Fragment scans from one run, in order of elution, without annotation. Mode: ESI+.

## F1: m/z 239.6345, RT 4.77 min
mz,intensity
225.0439,10
201.1608,8
189.1661,10
175.1136,8
173.0970,14
133.0998,28
126.0201,100
109.1001,9
107.0828,12
105.0674,10

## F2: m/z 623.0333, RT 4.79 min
mz,intensity
623.0297,96
558.0165,37
540.0071,100
477.9872,38
475.9930,24
455.9870,23
415.9727,14
413.9748,12
393.9704,27
331.9548,12

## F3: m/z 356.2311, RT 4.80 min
mz,intensity
297.1749,28
296.1704,86
296.1233,11
255.1127,9
254.1341,11
253.1214,15
183.1317,15
182.1290,100
133.0636,53
105.0710,41

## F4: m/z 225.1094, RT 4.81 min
mz,intensity
214.9660,15
211.0071,25
210.0052,18
209.0142,99
208.0315,39
207.0287,100
192.0004,27
191.0002,87
169.0345,39
151.0253,20

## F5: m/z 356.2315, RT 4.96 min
mz,intensity
298.2094,9
297.1789,27
296.1775,100
255.1130,12
253.1215,14
227.1196,15
183.1317,9
182.1270,96
133.0645,33
105.0680,32

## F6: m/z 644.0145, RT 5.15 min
mz,intensity
471.3408,100
469.3271,42
453.3262,22
451.3188,16
395.3254,15
377.3204,26
255.2111,16
217.0303,33
199.0176,23
123.1143,25

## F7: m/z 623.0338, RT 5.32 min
mz,intensity
623.0315,87
558.0142,32
540.0060,100
477.9874,39
475.9945,22
455.9858,18
415.9753,17
413.9752,13
393.9684,22
331.9524,14

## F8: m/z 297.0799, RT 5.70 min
mz,intensity
285.0243,21
284.0285,27
283.0272,100
281.0517,11
268.9969,10
267.9993,16
266.9967,48
265.0200,17
227.0202,9
225.0453,32

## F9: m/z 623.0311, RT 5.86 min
mz,intensity
623.0322,97
558.0185,33
540.0054,100
477.9852,31
475.9948,20
455.9892,17
413.9800,15
393.9708,27
339.1684,15
297.1234,30

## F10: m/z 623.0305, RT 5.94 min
mz,intensity
623.0302,95
558.0171,34
541.0083,14
540.0054,100
477.9868,40
475.9917,23
455.9867,21
415.9731,18
393.9686,22
331.9536,13

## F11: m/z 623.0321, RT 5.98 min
mz,intensity
623.0322,97
558.0153,28
540.0058,100
477.9889,37
475.9944,28
455.9883,19
415.9712,14
413.9811,12
393.9730,17
331.9537,12

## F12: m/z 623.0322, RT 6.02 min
mz,intensity
623.0295,87
558.0175,31
540.9988,10
540.0068,100
477.9864,36
475.9954,18
455.9867,17
415.9733,15
413.9776,13
393.9658,19

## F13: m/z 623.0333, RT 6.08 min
mz,intensity
623.0326,100
558.0192,34
541.0037,13
540.0071,91
477.9885,34
475.9896,20
455.9862,23
413.9762,16
393.9667,25
331.9554,12

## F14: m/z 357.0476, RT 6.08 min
mz,intensity
344.9962,17
343.9934,44
342.9979,100
339.2323,14
324.9882,23
314.3508,17
303.0197,15
284.9972,15
268.9612,14
255.0955,13

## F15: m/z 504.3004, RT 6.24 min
mz,intensity
462.2746,7
461.2660,15
418.9900,5
342.3165,19
341.3039,100
285.2667,9
195.0023,18
164.0071,21
148.0042,6
120.9654,32

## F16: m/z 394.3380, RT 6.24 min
mz,intensity
394.3412,100
376.3307,27
363.3238,19
362.3146,60
334.3253,6
293.2881,6
281.2722,6
152.0816,6
126.0649,7
114.0662,19

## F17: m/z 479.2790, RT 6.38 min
mz,intensity
411.0956,5
382.3083,5
381.3137,13
342.2993,4
341.3018,100
310.3105,23
310.2631,7
184.0706,7
155.0075,7
149.1282,4

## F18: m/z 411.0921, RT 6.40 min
mz,intensity
411.0916,100
408.3593,6
377.3383,12
376.3307,19
302.0598,4
228.0444,4
227.0407,8
226.0455,7
225.0535,6
224.0617,4

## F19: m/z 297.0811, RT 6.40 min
mz,intensity
285.0270,20
284.0303,49
283.0278,100
281.0507,21
268.9929,9
267.9972,11
266.9971,72
265.0216,18
226.0367,9
225.0442,34

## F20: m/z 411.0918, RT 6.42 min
mz,intensity
411.0888,100
408.3473,17
378.3312,6
377.3348,40
376.3310,68
348.3437,8
227.0385,11
225.0614,7
223.0674,5
126.0651,6

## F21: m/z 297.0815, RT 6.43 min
mz,intensity
285.0284,11
284.0273,25
283.0293,100
281.0536,17
268.9933,9
267.9972,16
266.9960,42
265.0167,16
226.0390,14
225.0453,41

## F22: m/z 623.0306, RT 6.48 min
mz,intensity
623.0311,88
558.0181,38
540.0049,100
477.9847,31
475.9941,27
455.9902,18
415.9732,22
413.9745,14
393.9708,21
331.9543,15

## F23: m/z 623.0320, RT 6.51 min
mz,intensity
623.0336,87
558.0167,37
540.0035,100
477.9900,45
475.9916,20
455.9854,24
415.9716,20
413.9783,18
393.9680,26
331.9522,12

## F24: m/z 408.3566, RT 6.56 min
mz,intensity
408.3569,20
377.3328,24
376.3299,100
299.0511,5
227.0404,5
226.0355,7
225.0394,22
223.0643,14
184.0731,9
128.0816,6

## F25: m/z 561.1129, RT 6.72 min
mz,intensity
561.1089,100
559.1435,14
501.2444,5
342.0953,5
323.6551,4
300.0610,5
227.0401,6
224.0648,5
210.0343,5
184.0679,7

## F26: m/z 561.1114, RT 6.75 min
mz,intensity
561.1100,100
355.3350,2
306.3193,3
300.0605,3
225.0434,2
223.0676,3
194.9983,4
142.9321,2
134.9888,2
107.0496,2

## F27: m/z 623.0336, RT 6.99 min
mz,intensity
623.0342,81
558.0112,32
540.0037,100
477.9867,36
475.9947,25
455.9868,21
415.9734,18
413.9747,14
393.9717,23
331.9457,10

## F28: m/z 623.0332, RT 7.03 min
mz,intensity
623.0313,76
558.0233,25
540.0085,100
477.9871,34
475.9910,21
455.9895,18
415.9675,11
413.9750,13
393.9710,23
331.9536,10

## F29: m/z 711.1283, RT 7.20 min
mz,intensity
711.1305,100
527.3601,11
380.2817,6
379.2815,25
379.2470,13
359.1821,5
353.2572,11
349.2101,18
325.2102,10
184.0723,8

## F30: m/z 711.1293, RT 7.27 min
mz,intensity
711.1257,100
709.4220,4
449.1732,3
417.0269,4
350.2168,4
325.1716,3
228.0303,3
184.0768,8
184.0231,3
135.0064,4

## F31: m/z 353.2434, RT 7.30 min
mz,intensity
264.2531,13
209.2076,13
209.1806,6
208.2014,27
184.0727,100
125.0004,5
121.1015,5
104.1045,6

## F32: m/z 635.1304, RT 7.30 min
mz,intensity
635.1284,100
633.4385,2
633.1766,11
633.1066,3
357.0236,2
356.0720,2
303.0212,1
301.0607,2
224.0716,1
223.0623,2

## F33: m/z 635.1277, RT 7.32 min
mz,intensity
635.1288,100
633.1737,9
633.0923,2
358.0695,2
356.0697,1
301.0580,3
300.0657,2
299.0633,2
225.0482,2
223.0638,1

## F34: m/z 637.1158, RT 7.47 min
mz,intensity
637.1153,54
635.1299,100
302.2119,4
301.2083,4
184.0698,3

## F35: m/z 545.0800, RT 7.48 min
mz,intensity
545.0754,100
543.3940,4
542.4777,4
461.2610,3
421.0012,5
286.9933,3
227.0429,4
225.0488,3
184.0675,3
125.0205,4

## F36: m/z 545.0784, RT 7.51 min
mz,intensity
545.0748,100
487.2851,7
486.2432,6
399.3696,5
239.1409,5
184.0707,6
142.9357,5
138.0553,5

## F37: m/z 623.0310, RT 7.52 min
mz,intensity
623.0302,100
558.0129,43
540.0028,91
477.9889,43
475.9928,28
455.9854,28
415.9778,19
413.9790,19
393.9646,27
331.9507,18

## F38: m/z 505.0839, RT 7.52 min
mz,intensity
420.9859,16
420.9419,10
419.9924,37
418.9926,100
402.9646,21
401.9723,10
400.9800,14
299.0618,11
225.0351,10
167.0543,60

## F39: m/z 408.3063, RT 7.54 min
mz,intensity
267.1802,8
266.1328,8
264.2634,16
250.1783,28
206.1518,12
192.1317,11
184.0717,100
184.0325,8
178.1189,20
125.0017,11

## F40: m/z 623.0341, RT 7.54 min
mz,intensity
623.0328,79
558.0162,28
540.0052,100
477.9902,34
475.9982,22
455.9825,19
415.9763,16
413.9751,15
393.9716,18
331.9523,11

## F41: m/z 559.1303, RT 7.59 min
mz,intensity
559.1296,100
358.0651,1
357.0659,2
301.0593,2
300.0620,1
299.0594,1
287.0101,1
227.0414,1
225.0462,2
223.0628,1

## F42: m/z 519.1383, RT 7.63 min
mz,intensity
359.0276,10
344.9772,24
301.0593,15
300.0613,25
299.0607,100
283.0297,11
281.0526,12
239.0956,13
225.0438,17
167.0555,54

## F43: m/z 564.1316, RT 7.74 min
mz,intensity
562.3887,3
562.1343,54
561.9918,4
561.1285,100
560.1271,3

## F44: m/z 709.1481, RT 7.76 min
mz,intensity
709.1418,100
559.1451,5
302.0571,5
299.0524,5
264.2660,5
186.0704,16
185.0797,15
184.0727,94
184.0352,11
104.1115,5

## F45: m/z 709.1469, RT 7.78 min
mz,intensity
709.1481,73
707.1541,4
299.0675,4
227.0196,4
225.0475,4
186.0675,8
186.0426,4
185.0714,10
184.0729,100
124.9997,6

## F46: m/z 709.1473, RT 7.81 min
mz,intensity
709.1487,100
707.1960,4
431.0879,1
374.0936,1
361.0334,1
301.0576,1
300.0638,1
223.0600,1
185.0748,2
184.0722,12

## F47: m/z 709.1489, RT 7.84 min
mz,intensity
709.1491,100
707.1806,5
285.0065,1
225.0460,2
224.0698,1
223.0448,1
186.0787,1
185.0777,2
184.0703,13
167.0503,1

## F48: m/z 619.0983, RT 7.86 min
mz,intensity
619.0969,21
558.0142,29
540.0046,100
477.9903,55
475.9893,30
455.9807,15
415.9720,23
413.9797,14
393.9718,26
331.9586,15

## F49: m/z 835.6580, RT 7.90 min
mz,intensity
777.6014,15
776.5632,25
653.6083,25
652.5958,40
650.5723,8
341.3036,7
185.0787,8
184.0723,100
184.0199,8
146.9798,12

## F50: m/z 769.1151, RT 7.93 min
mz,intensity
769.1218,48
707.5831,5
299.0726,6
226.9522,12
189.1617,5
185.0827,7
184.8759,6
184.0731,100

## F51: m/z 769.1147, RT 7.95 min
mz,intensity
769.1143,45
767.1533,5
709.1747,6
613.4839,6
329.2422,28
186.0765,5
185.0740,6
184.0711,100
146.9824,7
119.0857,6

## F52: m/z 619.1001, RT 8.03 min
mz,intensity
619.0951,100
558.0108,7
540.0079,25
477.9935,16
475.9911,7
455.9871,4
415.9667,3
393.9742,6
331.9346,4
289.9416,3

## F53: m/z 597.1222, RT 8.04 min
mz,intensity
475.0065,10
419.9953,18
418.9965,32
415.0245,10
359.0254,17
299.0630,20
225.0456,11
168.0528,19
167.0538,100
149.0410,15

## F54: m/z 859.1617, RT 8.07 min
mz,intensity
634.3392,6
633.1501,6
264.2749,14
259.1778,6
208.0015,10
185.0757,8
184.0728,100
184.0419,9
146.9804,7
104.0965,6

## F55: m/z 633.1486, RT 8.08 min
mz,intensity
633.1486,100
361.0279,1
358.0688,1
357.0669,2
356.0687,1
355.0686,1
301.0566,1
299.0615,1
225.0530,1
223.0652,1

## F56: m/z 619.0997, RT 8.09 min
mz,intensity
619.0985,100
558.0110,18
540.0060,77
477.9931,34
475.9899,23
455.9837,16
413.9835,20
393.9736,15
359.0570,10
331.9534,12

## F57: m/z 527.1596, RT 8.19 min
mz,intensity
527.1555,100
362.0163,3
361.0199,5
360.0256,3
345.0046,2
270.9793,2
227.0522,2
225.0435,2
184.0694,3
167.0401,2

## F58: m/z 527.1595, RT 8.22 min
mz,intensity
527.1530,100
361.0197,9
228.0272,7
227.0466,13
226.0451,17
225.0413,14
224.0623,6
207.0283,6
184.0759,9
167.0525,8

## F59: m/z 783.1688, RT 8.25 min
mz,intensity
783.1678,100
430.0832,1
359.0302,1
357.0662,2
356.0509,1
355.0624,1
299.0672,1
223.0630,2
184.0717,22
146.9828,2

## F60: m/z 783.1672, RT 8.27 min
mz,intensity
783.1679,100
781.2287,1
781.1516,1
645.4966,2
356.0724,1
355.0764,1
300.0587,1
299.0584,2
185.0741,1
184.0731,19

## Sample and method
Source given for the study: animalia
Acquired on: maXis
Preparation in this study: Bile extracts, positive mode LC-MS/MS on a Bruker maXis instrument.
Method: positive mode LC-MS/MS, maXis
Material: bile
Title: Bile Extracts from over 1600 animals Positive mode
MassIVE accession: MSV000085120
